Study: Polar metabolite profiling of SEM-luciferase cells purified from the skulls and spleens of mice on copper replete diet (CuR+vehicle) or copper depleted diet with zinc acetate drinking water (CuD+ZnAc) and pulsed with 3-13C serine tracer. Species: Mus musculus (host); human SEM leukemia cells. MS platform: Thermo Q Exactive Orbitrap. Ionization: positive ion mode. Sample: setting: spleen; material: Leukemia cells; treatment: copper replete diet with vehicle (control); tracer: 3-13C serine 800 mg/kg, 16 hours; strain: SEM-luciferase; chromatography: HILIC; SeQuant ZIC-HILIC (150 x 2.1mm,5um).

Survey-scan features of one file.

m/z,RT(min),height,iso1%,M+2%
450.017,9.11,2.5e5,-,-
397.144,9.11,2.0e5,-,-
100.112,9.13,1.5e6,-,-
378.970,9.13,5.6e5,-,-
394.961,9.13,5.4e5,-,-
664.427,9.13,4.2e5,-,-
356.070,9.13,4.1e5,-,-
194.065,9.13,1.7e5,-,-
230.061,9.15,6.6e5,-,-
521.996,9.15,5.3e5,-,-
164.055,9.15,3.8e5,-,-
603.052,9.15,3.8e5,-,-
460.177,9.15,3.8e5,-,-
380.970,9.15,3.0e5,-,-
736.004,9.15,2.6e5,-,-
263.042,9.15,2.4e5,-,-
171.185,9.17,1.2e6,-,-
782.009,9.17,8.7e5,-,-
272.993,9.17,7.2e5,-,-
238.087,9.17,6.0e5,-,-
131.162,9.17,5.3e5,-,-
290.018,9.17,4.3e5,-,-
272.009,9.17,3.6e5,-,-
249.102,9.17,3.0e5,-,-
346.003,9.17,1.8e5,-,-
116.143,9.17,1.7e5,-,-
97.028,9.19,5.5e5,-,-
784.006,9.19,3.8e5,-,-
453.028,9.19,2.6e5,-,-
152.047,9.19,2.3e5,-,-
829.074,9.21,6.1e5,35,-
708.454,9.21,3.3e5,-,-
360.133,9.21,3.2e5,-,-
232.077,9.21,3.1e5,-,-
786.005,9.21,2.6e5,-,-
351.135,9.21,2.5e5,-,-
134.081,9.21,2.2e5,-,-
600.015,9.23,1.2e6,29,-
916.116,9.23,4.9e5,44,-
330.032,9.23,4.8e5,-,-
184.089,9.23,4.2e5,-,-
344.211,9.23,2.9e5,-,-
172.152,9.23,2.8e5,-,-
274.989,9.23,2.3e5,-,-
442.338,9.23,2.0e5,-,-
280.093,9.23,1.8e5,-,-
270.093,9.25,1.5e6,-,-
205.080,9.25,1.4e6,-,-
339.054,9.25,7.2e5,-,-
858.075,9.25,6.9e5,-,-
777.013,9.25,6.8e5,-,-
284.043,9.25,6.4e5,-,-
774.022,9.25,4.4e5,-,-
621.998,9.25,4.3e5,-,-
249.057,9.25,4.3e5,-,-
511.063,9.25,4.2e5,-,-
472.067,9.25,3.8e5,-,-
810.568,9.25,3.8e5,-,-
491.060,9.25,3.5e5,-,-
169.169,9.25,3.1e5,-,-
152.070,9.25,3.0e5,-,-
290.259,9.25,2.6e5,-,-
371.978,9.25,2.5e5,-,-
428.248,9.25,2.2e5,-,-
746.571,9.25,2.2e5,-,-
242.061,9.25,1.9e5,-,-
226.067,9.25,1.5e5,-,-
184.065,9.26,1.5e6,-,-
497.026,9.26,1.0e6,-,-
296.120,9.26,9.6e5,-,-
761.556,9.26,7.0e5,-,-
643.058,9.26,6.5e5,-,-
465.963,9.26,6.2e5,-,-
649.044,9.26,6.1e5,-,-
458.054,9.26,5.7e5,-,-
470.977,9.26,5.4e5,-,-
758.537,9.26,3.6e5,-,-
755.077,9.26,2.9e5,-,-
302.075,9.26,2.8e5,-,-
139.987,9.26,2.6e5,-,-
681.450,9.26,2.5e5,-,-
553.017,9.26,2.4e5,-,-
107.008,9.26,2.4e5,-,-
209.152,9.26,2.2e5,-,-
491.003,9.26,2.1e5,-,-
775.067,9.26,2.1e5,-,-
505.981,9.26,2.1e5,-,-
163.132,9.26,2.0e5,-,-
138.091,9.26,2.0e5,-,-
347.009,9.28,1.6e6,-,-
721.473,9.28,1.1e6,-,-
350.996,9.28,1.1e6,-,-
97.028,9.28,1.1e6,-,-
213.014,9.28,7.3e5,-,-
877.018,9.28,5.9e5,-,-
342.053,9.28,5.0e5,-,-
508.075,9.28,4.5e5,-,-
263.046,9.28,3.3e5,-,-
182.080,9.28,2.9e5,-,-
315.047,9.28,2.2e5,-,-
124.039,9.28,1.9e5,-,-
113.034,9.28,1.9e5,-,-
813.652,9.28,1.8e5,-,-
176.054,9.30,9.4e5,-,-
296.052,9.30,5.6e5,-,-
428.059,9.30,4.2e5,-,-
411.141,9.30,3.7e5,-,-
741.092,9.30,3.6e5,-,-
172.071,9.30,3.1e5,-,-
471.971,9.30,2.9e5,-,-
142.049,9.30,2.8e5,-,-
210.194,9.30,2.8e5,-,-
227.063,9.30,2.7e5,-,-
193.158,9.30,2.4e5,-,-
658.969,9.30,2.0e5,-,-
137.045,9.32,6.5e5,-,-
788.582,9.32,5.3e5,-,-
177.086,9.32,5.1e5,-,-
380.148,9.32,3.4e5,-,-
723.479,9.32,1.9e5,-,-
244.052,9.34,6.3e5,-,-
182.164,9.34,3.9e5,-,-
234.020,9.34,3.3e5,-,-
734.535,9.34,2.8e5,-,-
350.059,9.34,2.7e5,-,-
780.070,9.34,2.5e5,-,-
378.061,9.34,2.3e5,-,-
134.117,9.34,2.2e5,-,-
639.038,9.36,5.4e5,-,-
832.007,9.36,4.3e5,-,-
184.086,9.36,4.2e5,-,-
570.423,9.36,2.8e5,-,-
204.080,9.36,2.7e5,-,-
132.121,9.36,2.5e5,-,-
217.079,9.36,2.4e5,-,-
703.541,9.36,2.1e5,-,-
621.972,9.36,2.0e5,-,-
395.087,9.36,1.9e5,-,-
190.107,9.36,1.6e5,-,-
420.296,9.36,1.6e5,-,-
791.123,9.38,1.2e6,29,-
247.087,9.38,7.2e5,-,-
264.039,9.38,2.8e5,-,-
423.016,9.38,2.8e5,-,-
138.068,9.38,2.4e5,-,-
248.071,9.38,2.3e5,-,-
435.193,9.38,2.0e5,-,-
179.063,9.38,1.5e5,-,-
260.045,9.40,1.5e6,-,-
257.036,9.40,9.5e5,-,-
755.109,9.40,6.4e5,37,-
932.100,9.40,4.5e5,-,-
257.091,9.40,4.5e5,-,-
652.018,9.40,3.2e5,-,-
221.018,9.40,2.7e5,-,-
203.009,9.40,2.4e5,-,-
168.065,9.42,1.4e6,-,-
426.966,9.42,4.5e5,-,-
297.023,9.42,4.4e5,-,-
819.093,9.42,3.9e5,-,-
393.083,9.42,3.8e5,-,-
174.039,9.42,3.4e5,-,-
278.077,9.42,3.0e5,-,-
281.130,9.42,3.0e5,-,-
96.044,9.42,2.9e5,-,-
733.069,9.42,2.8e5,-,-
129.018,9.42,2.5e5,-,-
255.002,9.42,1.9e5,-,-
184.066,9.44,1.5e6,-,-
360.097,9.44,1.4e6,16,-
175.071,9.44,1.2e6,-,-
210.059,9.44,1.1e6,-,-
192.049,9.44,1.0e6,-,-
255.058,9.44,9.2e5,-,-
126.054,9.44,6.4e5,-,-
123.043,9.44,5.7e5,-,-
844.407,9.44,5.4e5,52,-
572.033,9.44,5.2e5,-,-
646.010,9.44,5.2e5,-,-
158.044,9.44,4.2e5,-,-
292.093,9.44,3.5e5,-,-
141.018,9.44,3.3e5,-,-
325.062,9.44,3.3e5,-,-
307.054,9.44,3.1e5,-,-
274.084,9.44,2.8e5,-,-
145.068,9.44,2.8e5,-,-
762.560,9.44,2.2e5,-,-
152.047,9.44,2.2e5,-,-
319.111,9.44,1.8e5,-,-
191.065,9.46,1.4e6,-,-
112.039,9.46,9.4e5,-,-
365.050,9.46,4.1e5,-,-
526.397,9.46,3.2e5,-,-
178.070,9.46,3.1e5,-,-
285.084,9.46,3.0e5,-,-
296.086,9.46,3.0e5,-,-
518.223,9.46,2.8e5,-,-
150.026,9.46,2.5e5,-,-
146.044,9.46,2.5e5,-,-
446.069,9.46,2.5e5,-,-
